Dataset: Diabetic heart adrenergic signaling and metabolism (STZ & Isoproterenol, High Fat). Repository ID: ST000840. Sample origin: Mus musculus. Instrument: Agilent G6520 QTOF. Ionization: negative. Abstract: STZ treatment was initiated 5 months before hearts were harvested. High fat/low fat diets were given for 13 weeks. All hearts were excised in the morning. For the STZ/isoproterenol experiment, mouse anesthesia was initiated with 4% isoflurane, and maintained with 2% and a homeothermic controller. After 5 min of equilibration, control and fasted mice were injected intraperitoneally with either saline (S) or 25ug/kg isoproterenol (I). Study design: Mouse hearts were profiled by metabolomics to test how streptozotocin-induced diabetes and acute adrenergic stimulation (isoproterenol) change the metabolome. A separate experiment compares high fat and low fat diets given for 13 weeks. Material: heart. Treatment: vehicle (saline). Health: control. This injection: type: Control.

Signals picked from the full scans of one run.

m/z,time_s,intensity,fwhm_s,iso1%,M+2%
387.100,926,2.6e3,12,-,-
388.110,926,1.1e3,20,-,-
116.951,929,1.2e3,20,-,-
249.017,930,1.0e3,7,-,-
174.945,932,1.1e3,18,-,-
196.899,933,8.4e2,9,-,-
198.942,934,9.3e2,45,-,-
134.886,936,1.6e3,82,-,-
959.946,936,1.0e3,15,-,-
472.231,936,8.1e2,61,-,-
78.953,937,1.7e3,20,-,-
487.261,938,2.3e3,251,36,71
242.066,939,2.4e3,19,-,-
513.274,939,1.0e3,148,-,-
249.022,939,1.0e3,48,-,-
447.253,939,9.8e2,51,-,-
218.022,939,8.9e2,20,-,-
182.047,940,3.6e3,17,-,-
167.026,940,1.1e3,13,-,-
515.262,940,1.0e3,39,52,-
501.243,940,1.0e3,87,-,-
145.051,940,8.8e2,25,-,-
328.042,942,3.0e3,29,-,-
122.973,942,2.1e3,15,-,-
247.029,942,1.9e3,69,19,-
116.952,942,1.6e3,23,-,-
95.955,942,1.1e3,22,-,-
194.895,942,9.0e2,15,-,-
96.962,943,2.3e3,18,-,-
244.045,945,9.9e2,18,-,-
488.253,945,8.5e2,10,-,-
344.015,946,3.1e3,30,-,-
443.113,946,1.0e3,17,-,-
503.247,946,8.4e2,5,-,-
272.074,948,2.0e3,34,-,-
388.112,948,8.2e2,18,-,-
1112.947,950,9.1e2,395,-,-
255.061,951,1.2e3,20,-,-
210.915,951,1.1e3,22,-,-
959.940,951,1.0e3,34,-,-
